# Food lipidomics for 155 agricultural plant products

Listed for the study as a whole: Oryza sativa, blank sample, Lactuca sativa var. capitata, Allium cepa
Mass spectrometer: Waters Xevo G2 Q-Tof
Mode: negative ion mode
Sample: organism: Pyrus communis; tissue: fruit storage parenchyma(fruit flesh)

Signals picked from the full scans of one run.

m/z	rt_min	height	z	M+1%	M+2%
182.839	1.16	1.7e2	-	-	-
197.808	1.16	2.9e2	-	-	-
257.819	1.16	2.5e2	-	-	-
144.878	1.16	2.3e2	-	-	-
134.017	1.17	1.9e2	-	-	-
299.199	1.17	1.2e2	-	-	-
259.814	1.18	5.1e2	-	-	-
255.818	1.18	4.2e2	-	-	-
162.843	1.18	2.8e2	-	-	-
178.977	1.18	2.2e2	-	-	-
137.007	1.18	1.7e2	-	-	-
669.456	1.18	1.4e2	-	-	-
320.713	1.19	4.4e2	-	-	-
177.910	1.19	3.7e2	-	-	-
160.843	1.19	1.7e2	-	-	-
297.866	1.20	1.5e2	-	-	-
136.050	1.20	3.8e2	-	-	-
255.825	1.20	3.1e2	-	-	-
195.812	1.20	5.1e2	-	-	-
187.938	1.21	1.4e2	-	-	-
148.047	1.22	1.6e2	-	-	-
130.037	1.22	1.9e2	-	-	-
109.043	1.23	4.2e2	-	-	-
133.920	1.23	1.5e2	-	-	-
324.718	1.23	2.3e2	-	-	-
123.055	1.24	2.6e2	-	-	-
331.951	1.24	1.2e2	-	-	-
195.808	1.25	3.8e2	-	-	-
322.709	1.25	3.6e2	-	-	-
324.712	1.26	2.5e2	-	-	-
162.839	1.26	2.0e2	-	-	-
142.886	1.26	1.4e2	-	-	-
311.170	1.26	2.3e2	-	-	-
669.446	1.26	1.7e2	-	-	-
178.976	1.28	2.1e2	-	-	-
158.976	1.28	1.2e2	-	-	-
136.053	1.28	2.2e2	-	-	-
322.716	1.29	3.2e2	-	-	-
320.718	1.30	4.8e2	-	-	-
318.718	1.30	2.0e2	-	-	-
257.817	1.31	3.0e2	-	-	-
134.034	1.31	1.4e2	-	-	-
177.911	1.31	3.8e2	-	-	-
223.899	1.32	2.3e2	-	-	-
210.950	1.32	2.7e2	-	-	-
160.841	1.32	2.5e2	-	-	-
148.051	1.33	2.9e2	-	-	-
144.880	1.33	2.9e2	-	-	-
102.949	1.33	1.2e2	-	-	-
222.909	1.33	2.4e2	-	-	-
157.931	1.33	1.6e2	-	-	-
221.841	1.34	4.5e2	-	-	-
177.913	1.34	4.3e2	-	-	-
137.000	1.34	1.1e2	-	-	-
134.015	1.35	2.5e2	-	-	-
182.836	1.36	1.8e2	-	-	-
221.901	1.37	4.1e2	-	-	-
134.896	1.37	2.6e2	-	-	-
224.905	1.37	1.5e2	-	-	-
259.816	1.37	4.0e2	-	-	-
324.710	1.39	4.1e2	-	-	-
255.823	1.40	3.1e2	-	-	-
101.935	1.40	2.4e2	-	-	-
178.976	1.41	2.4e2	-	-	-
179.910	1.41	1.3e2	-	-	-
106.039	1.42	1.8e2	-	-	-
223.839	1.42	1.3e2	-	-	-
160.843	1.42	2.4e2	-	-	-
142.885	1.42	2.2e2	-	-	-
134.035	1.42	1.5e2	-	-	-
107.023	1.42	1.2e2	-	-	-
322.713	1.43	4.8e2	-	-	-
158.977	1.43	2.7e2	-	-	-
222.912	1.44	2.5e2	-	-	-
115.008	1.44	4.8e2	-	-	-
320.718	1.45	4.4e2	-	-	-
257.821	1.45	3.5e2	-	-	-
255.825	1.46	2.7e2	-	-	-
299.866	1.46	1.5e2	-	-	-
99.926	1.46	1.1e2	-	-	-
101.938	1.47	3.2e2	-	-	-
223.899	1.47	2.2e2	-	-	-
134.036	1.47	2.3e2	-	-	-
255.820	1.47	2.6e2	-	-	-
162.843	1.47	2.0e2	-	-	-
144.923	1.48	2.9e2	-	-	-
221.904	1.49	4.4e2	-	-	-
107.025	1.49	3.0e2	-	-	-
215.943	1.49	2.0e2	-	-	-
144.879	1.50	2.8e2	-	-	-
263.892	1.50	1.3e2	-	-	-
669.445	1.50	4.1e2	-	-	-
133.037	1.50	2.4e2	-	-	-
222.910	1.50	2.8e2	-	-	-
182.838	1.50	1.7e2	-	-	-
322.719	1.51	4.0e2	-	-	-
293.178	1.51	2.4e2	-	-	-
325.184	1.53	4.0e2	-	-	-
257.823	1.53	3.0e2	-	-	-
195.813	1.53	4.4e2	-	-	-
199.810	1.53	1.6e2	-	-	-
297.872	1.54	1.4e2	-	-	-
221.840	1.54	5.0e2	-	-	-
325.187	1.55	3.6e2	-	-	-
331.945	1.55	3.3e2	-	-	-
137.010	1.56	2.7e2	-	-	-
691.441	1.56	1.6e2	-	-	-
322.711	1.57	5.1e2	-	-	-
101.933	1.57	2.8e2	-	-	-
158.977	1.57	3.3e2	-	-	-
122.034	1.57	1.9e2	-	-	-
195.810	1.58	4.9e2	-	-	-
107.025	1.58	1.6e2	-	-	-
167.879	1.58	1.4e2	-	-	-
261.894	1.58	2.9e2	-	-	-
224.906	1.58	1.4e2	-	-	-
669.448	1.58	1.2e2	-	-	-
324.715	1.59	3.5e2	-	-	-
162.842	1.60	2.0e2	-	-	-
162.836	1.61	2.9e2	-	-	-
318.714	1.61	1.3e2	-	-	-
259.816	1.61	1.2e2	-	-	-
134.865	1.61	1.2e2	-	-	-
169.875	1.62	2.0e2	-	-	-
299.864	1.62	1.6e2	-	-	-
167.874	1.62	1.2e2	-	-	-
182.838	1.63	1.2e2	-	-	-
134.033	1.63	1.2e2	-	-	-
134.894	1.63	1.1e2	-	-	-
199.809	1.63	1.9e2	-	-	-
223.903	1.63	1.3e2	-	-	-
221.904	1.64	3.0e2	-	-	-
162.840	1.64	2.8e2	-	-	-
255.824	1.65	2.5e2	-	-	-
142.885	1.65	2.3e2	-	-	-
160.841	1.65	1.8e2	-	-	-
261.889	1.65	1.8e2	-	-	-
263.891	1.66	1.9e2	-	-	-
299.196	1.66	1.3e2	-	-	-
324.719	1.67	2.4e2	-	-	-
191.020	1.67	1.1e2	-	-	-
158.977	1.67	3.3e2	-	-	-
223.841	1.67	1.8e2	-	-	-
144.881	1.68	2.0e2	-	-	-
160.845	1.68	2.9e2	-	-	-
318.726	1.68	1.6e2	-	-	-
322.713	1.69	4.7e2	-	-	-
195.812	1.69	4.7e2	-	-	-
221.903	1.69	3.8e2	-	-	-
134.889	1.69	2.6e2	-	-	-
177.913	1.70	3.8e2	-	-	-
199.809	1.70	2.4e2	-	-	-
257.815	1.70	2.3e2	-	-	-
263.892	1.70	1.9e2	-	-	-
144.059	1.70	1.1e2	-	-	-
221.842	1.72	4.9e2	-	-	-
182.836	1.72	3.7e2	-	-	-
221.845	1.72	4.4e2	-	-	-
324.711	1.72	2.9e2	-	-	-
222.905	1.72	2.4e2	-	-	-
106.044	1.73	1.4e2	-	-	-
255.823	1.74	3.2e2	-	-	-
144.884	1.74	1.7e2	-	-	-
476.272	1.75	3.5e2	-	-	-
221.841	1.76	4.6e2	-	-	-
144.879	1.76	2.6e2	-	-	-
257.821	1.76	2.5e2	-	-	-
199.804	1.76	2.3e2	-	-	-
121.041	1.76	2.0e2	-	-	-
169.882	1.76	1.2e2	-	-	-
101.936	1.76	1.7e2	-	-	-
691.436	1.76	1.4e2	-	-	-
125.873	1.77	1.7e2	-	-	-
144.883	1.78	2.3e2	-	-	-
118.927	1.78	2.8e2	-	-	-
223.839	1.78	2.3e2	-	-	-
320.719	1.79	5.1e2	-	-	-
299.202	1.79	1.9e2	-	-	-
261.895	1.79	1.9e2	-	-	-
144.925	1.79	2.1e2	-	-	-
339.202	1.79	3.6e2	-	-	-
195.812	1.80	4.1e2	-	-	-
123.058	1.80	1.9e2	-	-	-
162.839	1.82	3.2e2	-	-	-
221.904	1.83	3.8e2	-	-	-
255.821	1.83	3.3e2	-	-	-
136.052	1.84	1.8e2	-	-	-
182.836	1.84	1.7e2	-	-	-
257.820	1.84	3.6e2	-	-	-
695.462	1.85	2.2e2	-	-	-
137.008	1.85	1.5e2	-	-	-
134.035	1.85	1.5e2	-	-	-
119.026	1.86	1.2e2	-	-	-
257.821	1.87	3.4e2	-	-	-
158.974	1.87	3.7e2	-	-	-
199.805	1.87	2.8e2	-	-	-
223.842	1.88	1.7e2	-	-	-
324.715	1.89	3.2e2	-	-	-
255.827	1.89	2.7e2	-	-	-
137.010	1.89	1.1e2	-	-	-
